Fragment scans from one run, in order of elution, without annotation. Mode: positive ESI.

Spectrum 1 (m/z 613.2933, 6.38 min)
strong (>30%): 613.296
medium (5-30%): 190.049 207.052 233.070 235.085 251.084 287.193 303.106 375.245 445.284 490.315 517.357 531.387 533.338

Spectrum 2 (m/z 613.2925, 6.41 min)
strong (>30%): 613.290
medium (5-30%): 133.101 233.070 251.080 252.084 261.083 269.150 269.176 303.097 313.203 331.229 489.300 489.329 533.338

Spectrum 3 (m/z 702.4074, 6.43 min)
strong (>30%): 605.423 606.425
medium (5-30%): 607.427
weak (<5%): 207.053 233.070 243.147 277.101 303.111 365.143 577.365 587.411 605.501 607.377 621.386

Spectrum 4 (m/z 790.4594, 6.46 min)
strong (>30%): 693.477 694.479
medium (5-30%): 233.068 675.471 689.516 695.477
weak (<5%): 175.128 233.162 237.163 321.120 375.147 693.396 694.128 773.440

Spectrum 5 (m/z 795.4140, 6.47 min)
strong (>30%): 795.415
medium (5-30%): 675.464 676.468 694.481
weak (<5%): 117.092 411.315 443.199 588.758 631.433 693.471 695.483 696.488 715.516 716.523

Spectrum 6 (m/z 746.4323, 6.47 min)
strong (>30%): 649.452 650.451
medium (5-30%): 233.068 251.081 257.213 284.127 401.250 449.382 577.350 583.301 631.438 649.650 651.453 665.405

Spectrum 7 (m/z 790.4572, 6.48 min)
strong (>30%): 693.476 694.477
medium (5-30%): 115.113 117.090 277.092 327.208 466.347 657.350 675.472 694.386 695.488 696.480 773.418
weak (<5%): 233.181

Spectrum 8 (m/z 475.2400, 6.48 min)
strong (>30%): 424.270 424.777 473.349 475.244
medium (5-30%): 133.088 165.116 224.058 299.106 332.173 425.275 425.774 435.190 457.415 472.232

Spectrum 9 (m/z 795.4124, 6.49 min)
strong (>30%): 795.416
medium (5-30%): 239.087 675.464 677.480 694.479 695.474
weak (<5%): 115.115 117.080 135.099 175.130 177.107 332.176 714.395 715.515

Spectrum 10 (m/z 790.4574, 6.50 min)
strong (>30%): 693.471 694.479
medium (5-30%): 104.103 115.076 115.113 173.154 223.143 231.204 233.172 287.189 345.371 413.187 675.460 695.482

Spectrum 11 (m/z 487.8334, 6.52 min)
strong (>30%): 85.098 89.062 105.062 133.092 177.106 178.110 231.130 257.245 265.159 272.716 377.226 388.855 407.338 479.303

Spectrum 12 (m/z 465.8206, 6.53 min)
strong (>30%): 89.064 100.125 131.069 133.087 177.113 233.068 241.142 251.077 254.147 272.700 290.153 385.297 437.240 457.308

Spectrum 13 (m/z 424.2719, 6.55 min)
strong (>30%): 133.087 324.325 399.765 424.270
medium (5-30%): 177.111 181.159 233.193 257.255 329.199 360.353 369.747 399.243 407.334 408.345

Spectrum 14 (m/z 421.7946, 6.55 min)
strong (>30%): 89.059 99.113 133.085 169.194 171.090 188.106 239.153 257.248 293.154 324.203 328.206 341.264 352.207 365.151

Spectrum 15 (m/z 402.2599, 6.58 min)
strong (>30%): 85.100 173.133 176.988 289.181 307.670 345.245 381.421 383.084 391.258 400.240 400.267 400.312 400.415 402.255

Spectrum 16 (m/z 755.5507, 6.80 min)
strong (>30%): 99.080 157.122 215.164 233.171 273.203 751.518 752.533
medium (5-30%): 100.087 158.127 175.133 274.215 291.228 407.312 581.441

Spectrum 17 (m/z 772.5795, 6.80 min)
strong (>30%): 772.579
medium (5-30%): 115.080 117.088 157.120 215.164 274.208 276.214 309.235 407.306 572.781 690.293 725.279 755.550 756.542

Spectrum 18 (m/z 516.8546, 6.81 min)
strong (>30%): 89.060 100.047 117.093 134.091 151.101 215.175 227.232 251.058 276.151 289.168 298.160 316.297 347.380 516.851

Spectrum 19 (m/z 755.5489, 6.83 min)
strong (>30%): 99.079 157.121 273.210 752.515
medium (5-30%): 115.078 115.127 215.164 233.173 274.212 332.249 455.186 583.566 663.446 687.199

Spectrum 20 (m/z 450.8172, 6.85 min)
strong (>30%): 89.060 111.113 133.085 166.095 177.113 254.139 271.265 279.211 289.161 295.710 315.296 351.200 432.875 442.309

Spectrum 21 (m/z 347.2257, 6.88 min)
strong (>30%): 347.227
medium (5-30%): 97.095 113.057 151.091 203.123 205.075 231.211 232.130 249.099 253.094 289.127 309.297 344.181

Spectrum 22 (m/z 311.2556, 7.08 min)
strong (>30%): 311.253
medium (5-30%): 153.112 156.011 162.117 163.110 205.919 221.859 274.094 276.157 291.801 295.209 296.281 297.190

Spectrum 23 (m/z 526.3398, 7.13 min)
strong (>30%): 447.268 526.338
medium (5-30%): 89.058 117.088 166.983 283.167 291.209 377.216 403.228 405.213 503.188 506.208 509.237 515.358

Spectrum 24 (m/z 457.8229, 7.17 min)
strong (>30%): 85.102 144.076 166.094 168.110 177.117 210.119 221.138 285.294 351.200 419.217 421.239 433.745 449.316 453.201

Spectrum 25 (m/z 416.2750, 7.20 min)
strong (>30%): 177.110 414.430 416.275
medium (5-30%): 119.084 134.091 183.091 334.201 366.409 378.412 396.420 413.296 413.758 414.271 414.323

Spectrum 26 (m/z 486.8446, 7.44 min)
strong (>30%): 89.059 113.061 125.139 133.084 166.088 175.104 177.112 333.185 373.714 374.217 377.221 478.318 478.832 481.264

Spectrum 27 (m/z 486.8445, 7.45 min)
strong (>30%): 85.103 133.087 157.122 158.126 166.092 169.196 177.112 206.143 216.172 254.144 293.208 371.243 466.803 481.272

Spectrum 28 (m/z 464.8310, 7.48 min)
strong (>30%): 83.086 89.060 99.081 99.115 117.092 133.088 157.124 177.114 239.142 340.812 351.200 354.232 449.385 453.259

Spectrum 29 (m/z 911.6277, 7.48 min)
strong (>30%): 911.626
medium (5-30%): 227.042 907.686
weak (<5%): 127.112 178.118 353.179 386.416 453.148 569.321 662.440 825.584 847.616 908.668 909.693

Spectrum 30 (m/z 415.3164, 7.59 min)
strong (>30%): 115.112 117.092 175.134 233.174
medium (5-30%): 101.095 115.074 116.116 118.094 173.115 173.153 234.177 291.219 309.220 367.265

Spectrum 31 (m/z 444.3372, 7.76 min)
strong (>30%): 115.111 117.091 173.154 175.133 233.176
medium (5-30%): 97.102 99.081 115.076 118.095 174.157 231.161 291.215 309.230 442.466

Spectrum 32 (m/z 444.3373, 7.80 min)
strong (>30%): 115.112 117.091 175.133 233.174
medium (5-30%): 115.076 118.095 173.155 176.138 291.218
weak (<5%): 115.138 157.123 234.178 349.261 407.304

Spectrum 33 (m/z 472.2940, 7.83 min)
strong (>30%): 423.189 472.296
medium (5-30%): 85.102 115.115 115.133 115.964 161.960 231.121 249.042 251.051 308.104 389.802 425.231 470.364

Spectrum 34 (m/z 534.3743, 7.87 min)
strong (>30%): 99.081 117.091 157.122 175.132 233.174
medium (5-30%): 81.031 101.096 115.112 159.140 215.164 273.202 291.216 371.246 429.277

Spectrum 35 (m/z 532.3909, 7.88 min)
strong (>30%): 81.033 99.081 115.075 115.111 117.091 157.122 175.133 206.140 215.162 233.175 273.205 291.218 371.245
medium (5-30%): 101.096

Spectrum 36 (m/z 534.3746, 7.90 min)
strong (>30%): 99.082 115.075 117.090 157.122 158.126 175.131 215.165 233.176
medium (5-30%): 81.032 101.098 173.154 206.143 291.223 353.227

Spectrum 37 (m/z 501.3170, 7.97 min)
strong (>30%): 99.083 189.002 191.015 207.013 247.046 249.059 499.816 501.317
medium (5-30%): 115.112 116.116 117.090 173.153 175.127 425.185

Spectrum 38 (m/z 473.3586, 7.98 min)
strong (>30%): 115.112 117.091 173.154 175.133
medium (5-30%): 99.080 101.096 115.075 118.095 135.101 176.136 233.174 291.218
weak (<5%): 174.156 349.257

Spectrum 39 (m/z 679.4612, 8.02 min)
strong (>30%): 173.154 184.073 185.078 291.210 339.266 368.385 400.267 414.433 415.451 581.450 582.541 603.481 677.558
medium (5-30%): 396.434

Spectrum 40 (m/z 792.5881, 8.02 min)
strong (>30%): 115.112 117.091 173.153 175.133 231.194 233.175
medium (5-30%): 115.076 157.122 176.136 191.164 234.178 291.217 407.299 523.380

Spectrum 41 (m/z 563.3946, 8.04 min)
strong (>30%): 81.031 99.080 117.092 157.122 175.134 216.171
medium (5-30%): 101.094 115.075 177.120 215.172 291.217 311.259 331.254 429.281

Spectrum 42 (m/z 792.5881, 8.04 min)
strong (>30%): 117.092 173.154 175.133
medium (5-30%): 115.111 157.122 159.136 175.097 231.197 233.176 289.201 291.216 309.231 407.301 581.434

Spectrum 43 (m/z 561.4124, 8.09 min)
strong (>30%): 115.075 117.092 157.123 233.176
medium (5-30%): 99.081 101.097 115.119 173.120 175.131 206.141 215.165 291.216 349.262 524.855

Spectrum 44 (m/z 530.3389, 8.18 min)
strong (>30%): 115.112 117.090 173.153 175.132 247.048 249.063 305.094 530.341
medium (5-30%): 191.019 209.033 231.056 251.071 307.107 423.191

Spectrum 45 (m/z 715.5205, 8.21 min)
strong (>30%): 175.133 414.431 524.358
medium (5-30%): 81.024 233.171 407.289 415.428 484.803 525.389 550.473 559.381 672.777 677.455 715.518

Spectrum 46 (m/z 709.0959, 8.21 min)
strong (>30%): 396.418 414.428
medium (5-30%): 101.099 115.100 158.968 173.155 231.194 249.214 368.419 397.417 415.435 425.304 516.354 580.451

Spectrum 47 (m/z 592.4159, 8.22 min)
strong (>30%): 99.082 117.092 157.122 175.133 215.161 233.175 291.217
medium (5-30%): 115.074 158.124 206.138 274.211 295.189 331.246 524.861

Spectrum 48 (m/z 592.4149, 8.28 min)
strong (>30%): 81.031 99.080 117.092 157.123 173.151 175.133 233.175 235.161 291.222
medium (5-30%): 101.095 176.139 255.156 273.212 280.263

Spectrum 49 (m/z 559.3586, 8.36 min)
strong (>30%): 115.112 117.090 173.155 175.133 233.174 559.358
medium (5-30%): 174.072 175.031 191.018 207.018 231.190 247.045 251.062 423.185

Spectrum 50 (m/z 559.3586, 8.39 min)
strong (>30%): 115.112 117.091 173.154 175.132 193.013 209.032 233.175 559.357
medium (5-30%): 101.097 174.152 191.019 249.046 305.086 365.141

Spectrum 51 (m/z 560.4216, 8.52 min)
strong (>30%): 115.112 117.092 173.154 175.133 233.175
medium (5-30%): 99.080 101.097 115.075 118.095 174.157 176.135 231.195 291.219 349.259

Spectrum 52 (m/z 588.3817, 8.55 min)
strong (>30%): 115.113 117.090 173.153 175.129 233.174 247.043 249.064 349.253 588.382
medium (5-30%): 211.026 231.194 291.218 305.092 574.368

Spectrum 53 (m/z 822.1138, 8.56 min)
strong (>30%): 115.111 117.092 173.152 175.132 233.174
medium (5-30%): 101.096 115.077 159.137 174.158 231.162 231.193 291.215 349.258 465.339

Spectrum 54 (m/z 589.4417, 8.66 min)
strong (>30%): 115.112 117.092 173.154 175.133
medium (5-30%): 101.096 115.075 116.116 118.094 174.157 231.194 233.174 234.179 291.217 349.260

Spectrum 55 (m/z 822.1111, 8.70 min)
strong (>30%): 115.112 117.092 173.154 175.132 231.196 233.175
medium (5-30%): 101.096 115.076 174.159 176.139 289.237 291.219 349.264 407.298

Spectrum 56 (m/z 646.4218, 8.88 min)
strong (>30%): 115.113 173.152 366.140
medium (5-30%): 115.095 173.041 175.134 193.019 233.175 291.215 347.138 407.300 479.228 483.217 646.425

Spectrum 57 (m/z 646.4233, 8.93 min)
strong (>30%): 115.111 117.092 173.155 175.134
medium (5-30%): 115.076 135.102 173.131 174.157 231.192 233.175 289.231 642.957 643.446 646.414

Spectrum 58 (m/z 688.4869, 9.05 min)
strong (>30%): 101.096 115.112 173.153 233.176
medium (5-30%): 115.078 132.980 174.160 214.160 231.194 289.314 365.156 447.285 487.318 677.924

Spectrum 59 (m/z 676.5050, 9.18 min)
strong (>30%): 115.112 117.091 173.154 175.133 233.175
medium (5-30%): 99.081 101.097 115.076 174.157 176.137 231.196 234.177 291.218 349.258

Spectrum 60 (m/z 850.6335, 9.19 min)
strong (>30%): 115.112 117.092 173.155
medium (5-30%): 115.074 116.116 118.092 159.138 174.157 175.136 231.198 233.177 291.221 347.243 407.295

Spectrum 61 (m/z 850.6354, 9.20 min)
strong (>30%): 115.111 117.092 173.154 175.133 407.299
medium (5-30%): 115.072 133.088 176.138 231.193 233.174 291.208 308.285 349.258 697.508

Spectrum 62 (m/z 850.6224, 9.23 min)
strong (>30%): 115.111 117.091 173.154 175.131 231.194 233.173 291.219
medium (5-30%): 136.102 175.156 249.204 289.198 289.240 407.297 425.310

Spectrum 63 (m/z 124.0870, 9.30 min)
strong (>30%): 124.088
medium (5-30%): 123.096 123.961 124.123

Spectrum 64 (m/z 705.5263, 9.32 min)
strong (>30%): 115.112 117.092 173.153 175.132 231.196 233.175 291.217
medium (5-30%): 101.096 115.075 135.104 174.158 176.136 234.176 292.221

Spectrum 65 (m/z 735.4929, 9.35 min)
strong (>30%): 117.094 173.152 733.980 735.492
medium (5-30%): 101.097 118.098 175.132 235.130 305.093 307.093 367.241 501.294 733.011 733.475

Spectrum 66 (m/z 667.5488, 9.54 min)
strong (>30%): 667.547
medium (5-30%): 189.072 250.256 255.227 285.925 349.249 551.885 609.084 646.630 650.612 651.582 658.141 664.620
weak (<5%): 247.877

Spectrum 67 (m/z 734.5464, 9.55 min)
strong (>30%): 115.112 117.092 173.153 175.134 231.195
medium (5-30%): 115.077 116.114 118.098 173.119 174.158 176.124 233.177 291.215 367.270

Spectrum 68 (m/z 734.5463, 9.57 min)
strong (>30%): 115.112 117.092 173.154 175.133 233.174
medium (5-30%): 101.097 115.076 118.096 174.158 176.136 231.197 291.216 407.300 465.342

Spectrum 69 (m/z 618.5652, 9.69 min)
strong (>30%): 255.233 283.262 618.564
medium (5-30%): 81.033 173.157 174.075 233.175 258.887 269.249 284.267 291.207 324.350 429.233 468.108

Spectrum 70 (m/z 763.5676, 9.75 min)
strong (>30%): 115.113 117.090 173.154 175.132 233.175 291.216
medium (5-30%): 116.118 157.126 174.158 231.193 251.183 283.264 349.255 466.344

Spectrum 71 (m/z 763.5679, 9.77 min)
strong (>30%): 115.111 117.092 173.154 175.133 233.173
medium (5-30%): 101.097 115.075 116.116 174.157 231.195 289.236 291.217 407.307 425.311

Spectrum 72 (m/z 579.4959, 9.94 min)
strong (>30%): 579.496
medium (5-30%): 164.922 214.156 248.882
weak (<5%): 142.938 164.993 180.976 184.893 210.928 226.952 369.253 469.754 498.073 545.368

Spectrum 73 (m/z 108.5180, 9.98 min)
strong (>30%): 87.005 90.947 96.009 98.014 100.011 101.027
medium (5-30%): 76.934

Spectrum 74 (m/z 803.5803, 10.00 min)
strong (>30%): 115.111 173.154 231.196
medium (5-30%): 81.027 101.098 115.095 117.091 175.134 214.156 233.176 243.177 255.157 359.758 733.509

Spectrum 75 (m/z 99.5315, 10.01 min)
strong (>30%): 79.019 87.003 88.023 96.013 97.012 97.030
medium (5-30%): 88.964 91.021 97.956

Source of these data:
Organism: Homo sapiens
Acquired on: maXis
Preparation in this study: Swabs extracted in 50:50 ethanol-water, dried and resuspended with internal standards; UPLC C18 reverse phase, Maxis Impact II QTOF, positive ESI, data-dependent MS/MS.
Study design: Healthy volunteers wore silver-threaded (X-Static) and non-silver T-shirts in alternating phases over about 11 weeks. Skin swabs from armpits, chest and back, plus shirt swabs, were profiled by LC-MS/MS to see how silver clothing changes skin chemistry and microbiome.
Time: Week 8
Clinical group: healthy
Method: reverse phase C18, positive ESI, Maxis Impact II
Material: skin swab, armpit
Study: Lululemon clothes study
Repository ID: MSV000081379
